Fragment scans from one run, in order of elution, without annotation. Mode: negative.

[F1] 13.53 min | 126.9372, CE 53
strong (>30%): 82.947
medium (5-30%): 51.592 68.366 84.513 91.990

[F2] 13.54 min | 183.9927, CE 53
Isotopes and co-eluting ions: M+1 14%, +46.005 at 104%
strong (>30%): 68.996 69.999
medium (5-30%): 53.902 113.990

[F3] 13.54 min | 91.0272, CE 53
strong (>30%): 58.077 59.996 85.950

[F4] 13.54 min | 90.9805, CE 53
strong (>30%): 57.316 57.372 72.720 73.630 86.704

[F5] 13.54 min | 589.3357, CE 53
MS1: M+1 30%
strong (>30%): 83.995 91.992 166.860 589.338

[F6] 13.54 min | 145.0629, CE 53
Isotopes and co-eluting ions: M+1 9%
strong (>30%): 55.619 65.382 68.240 68.532 71.079 91.993 94.473 109.164

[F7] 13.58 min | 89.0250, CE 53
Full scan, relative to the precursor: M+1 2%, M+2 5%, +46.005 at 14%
strong (>30%): 89.025
weak (<5%): 53.892 54.248 69.228 71.014 71.157 76.630

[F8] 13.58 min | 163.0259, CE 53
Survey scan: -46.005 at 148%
strong (>30%): 57.037 58.072 63.552

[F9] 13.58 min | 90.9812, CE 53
strong (>30%): 53.150 56.593 59.486

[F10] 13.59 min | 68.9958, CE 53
strong (>30%): 54.967

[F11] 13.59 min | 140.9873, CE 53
strong (>30%): 69.620 79.767 90.133 102.826

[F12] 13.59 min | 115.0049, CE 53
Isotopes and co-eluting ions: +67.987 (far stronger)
strong (>30%): 52.603 56.199 62.377 67.504 69.519 71.014 76.228 86.319 91.992
medium (5-30%): 50.896

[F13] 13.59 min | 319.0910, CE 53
strong (>30%): 61.988
medium (5-30%): 62.592 74.227 91.991 109.430 235.377

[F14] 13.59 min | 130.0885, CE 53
strong (>30%): 60.996 61.988 67.059 88.041 91.995 126.965 130.088

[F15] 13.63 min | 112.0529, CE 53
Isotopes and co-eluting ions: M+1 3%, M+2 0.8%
strong (>30%): 112.053
weak (<5%): 68.413 68.996 71.308 74.893 88.841 93.706 103.510

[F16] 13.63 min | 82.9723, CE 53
strong (>30%): 76.525

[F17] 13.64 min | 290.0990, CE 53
strong (>30%): 50.040 50.260 58.105 65.297 96.405 102.057

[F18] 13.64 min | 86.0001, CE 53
strong (>30%): 86.000
medium (5-30%): 50.227 62.496 75.262

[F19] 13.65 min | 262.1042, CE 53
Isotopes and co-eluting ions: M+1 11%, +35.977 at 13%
strong (>30%): 73.041 91.990 101.073 224.285

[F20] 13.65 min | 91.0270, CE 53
strong (>30%): 50.853 58.543 74.673 77.356

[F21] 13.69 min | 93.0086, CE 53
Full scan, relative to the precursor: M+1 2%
strong (>30%): 50.923 65.015 68.526 70.172 79.748

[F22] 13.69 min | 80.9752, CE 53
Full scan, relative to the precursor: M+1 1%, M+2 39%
strong (>30%): 51.561 56.910 59.363 61.832 67.091

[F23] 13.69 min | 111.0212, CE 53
strong (>30%): 78.959 111.021
medium (5-30%): 54.907 91.990

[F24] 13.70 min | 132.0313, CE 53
strong (>30%): 53.676 56.854 63.841 67.682 71.706 86.709 88.041 91.993

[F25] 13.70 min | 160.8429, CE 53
strong (>30%): 52.950 70.901 71.900 91.994 131.047 160.843

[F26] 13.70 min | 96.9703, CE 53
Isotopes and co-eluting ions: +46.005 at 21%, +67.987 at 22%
strong (>30%): 78.960
medium (5-30%): 79.958 96.971
weak (<5%): 63.070 91.992

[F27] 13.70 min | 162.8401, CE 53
strong (>30%): 91.989 94.925 106.944 148.889 151.193

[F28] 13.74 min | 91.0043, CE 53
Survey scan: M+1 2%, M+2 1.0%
strong (>30%): 54.677 56.369 66.156 75.552 75.622 80.397 80.626 85.494

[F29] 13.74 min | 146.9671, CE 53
strong (>30%): 61.988
weak (<5%): 91.988 91.993

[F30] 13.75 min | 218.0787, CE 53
strong (>30%): 74.025 84.147 91.990 113.037 183.370 194.426
medium (5-30%): 55.615

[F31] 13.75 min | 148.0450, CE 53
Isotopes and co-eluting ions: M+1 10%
strong (>30%): 50.416 53.360 57.181 60.676 68.209 111.350

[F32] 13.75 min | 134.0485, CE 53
strong (>30%): 92.026 116.009 134.048
medium (5-30%): 107.038

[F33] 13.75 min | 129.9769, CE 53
strong (>30%): 61.988
medium (5-30%): 87.375 99.842 117.863 123.585

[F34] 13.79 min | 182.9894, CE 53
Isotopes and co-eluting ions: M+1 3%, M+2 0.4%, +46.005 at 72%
strong (>30%): 68.996
medium (5-30%): 112.987

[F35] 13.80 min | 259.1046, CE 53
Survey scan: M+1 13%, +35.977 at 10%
strong (>30%): 75.053 82.072 105.938 195.084 245.186

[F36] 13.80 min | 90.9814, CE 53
strong (>30%): 50.725 54.788 58.288 59.841 70.622 71.473 88.737

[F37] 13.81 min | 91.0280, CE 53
strong (>30%): 59.836 66.218 69.682 69.686

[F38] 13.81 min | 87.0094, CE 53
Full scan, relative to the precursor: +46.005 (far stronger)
strong (>30%): 50.694 71.443 74.301 87.009

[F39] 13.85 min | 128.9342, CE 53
strong (>30%): 84.944
medium (5-30%): 52.671 65.640 75.213 77.168 80.333 81.216 91.990 117.343 119.267 121.548

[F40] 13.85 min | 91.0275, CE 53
strong (>30%): 56.434

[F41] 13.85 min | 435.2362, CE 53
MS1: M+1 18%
strong (>30%): 61.988 91.992 114.057 146.074 415.200 435.239

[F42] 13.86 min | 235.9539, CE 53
strong (>30%): 61.988
medium (5-30%): 214.254
weak (<5%): 59.938 68.925 81.944 159.023

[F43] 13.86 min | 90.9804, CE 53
strong (>30%): 60.023 72.993 79.274 84.309

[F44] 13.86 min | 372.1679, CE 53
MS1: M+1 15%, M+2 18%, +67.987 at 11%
strong (>30%): 91.992 93.047 118.043 171.961 246.940 261.198 372.169

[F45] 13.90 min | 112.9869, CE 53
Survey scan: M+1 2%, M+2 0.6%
strong (>30%): 68.996
weak (<5%): 112.987

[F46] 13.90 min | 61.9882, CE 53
strong (>30%): 61.988

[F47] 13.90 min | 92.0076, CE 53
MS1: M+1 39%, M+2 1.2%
strong (>30%): 52.013 55.322 60.079 60.496 64.734 85.760

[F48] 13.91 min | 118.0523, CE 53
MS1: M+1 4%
strong (>30%): 74.025
medium (5-30%): 72.009 91.990 118.053

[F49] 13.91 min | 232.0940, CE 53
strong (>30%): 73.041 99.927
medium (5-30%): 54.940 91.991 98.091 115.922 116.930 140.084 151.009 177.042 232.094

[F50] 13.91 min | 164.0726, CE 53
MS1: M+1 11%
strong (>30%): 50.890 57.386 62.471 64.162 74.914 83.159 84.393 86.716 142.678 147.047

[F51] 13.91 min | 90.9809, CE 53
strong (>30%): 56.551 69.118 82.284

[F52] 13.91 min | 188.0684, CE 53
strong (>30%): 58.030 61.988 73.041 114.021 147.994 159.879 175.998

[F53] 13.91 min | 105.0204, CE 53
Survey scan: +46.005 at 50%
strong (>30%): 59.014
medium (5-30%): 53.998 57.018 72.034 105.021

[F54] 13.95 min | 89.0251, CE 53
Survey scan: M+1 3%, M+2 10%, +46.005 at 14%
strong (>30%): 89.025
weak (<5%): 53.362 57.529 62.356 63.407 67.953 71.014

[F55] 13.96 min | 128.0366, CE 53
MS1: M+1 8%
strong (>30%): 128.037
medium (5-30%): 79.022 79.937 105.089

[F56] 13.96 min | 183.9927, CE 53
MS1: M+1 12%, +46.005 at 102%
strong (>30%): 68.996 69.999
medium (5-30%): 91.993 112.987 113.991 141.169 173.885

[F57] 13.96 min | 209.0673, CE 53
strong (>30%): 66.275 67.709 68.569 69.002 71.022 75.463 77.619 79.715 120.717

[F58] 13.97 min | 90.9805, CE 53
strong (>30%): 52.104 56.824 57.469 62.155 79.544 84.903

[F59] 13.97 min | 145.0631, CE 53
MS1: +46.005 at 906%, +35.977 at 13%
strong (>30%): 51.509 60.554 73.406 86.837 87.383 91.991

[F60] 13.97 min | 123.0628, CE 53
strong (>30%): 61.717 75.013 77.029 86.889

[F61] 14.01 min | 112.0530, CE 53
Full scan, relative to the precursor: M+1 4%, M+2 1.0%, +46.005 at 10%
strong (>30%): 112.053
weak (<5%): 54.231 54.270 63.067 83.710

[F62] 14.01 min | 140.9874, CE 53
strong (>30%): 54.559 56.882 63.737 136.006

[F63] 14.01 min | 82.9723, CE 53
strong (>30%): 59.069 76.099

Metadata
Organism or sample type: Mus musculus
Acquired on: Thermo Q Exactive Orbitrap
Preparation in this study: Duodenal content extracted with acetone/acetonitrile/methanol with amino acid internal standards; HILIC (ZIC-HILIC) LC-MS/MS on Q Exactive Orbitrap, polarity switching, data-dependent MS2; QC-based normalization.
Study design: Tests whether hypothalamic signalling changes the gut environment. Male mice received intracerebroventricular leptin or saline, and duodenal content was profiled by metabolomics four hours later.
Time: 4 h after injection
Material: duodenum intestinal content
Treatment: vehicle (saline)
This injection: sample source: Intestinal content
Data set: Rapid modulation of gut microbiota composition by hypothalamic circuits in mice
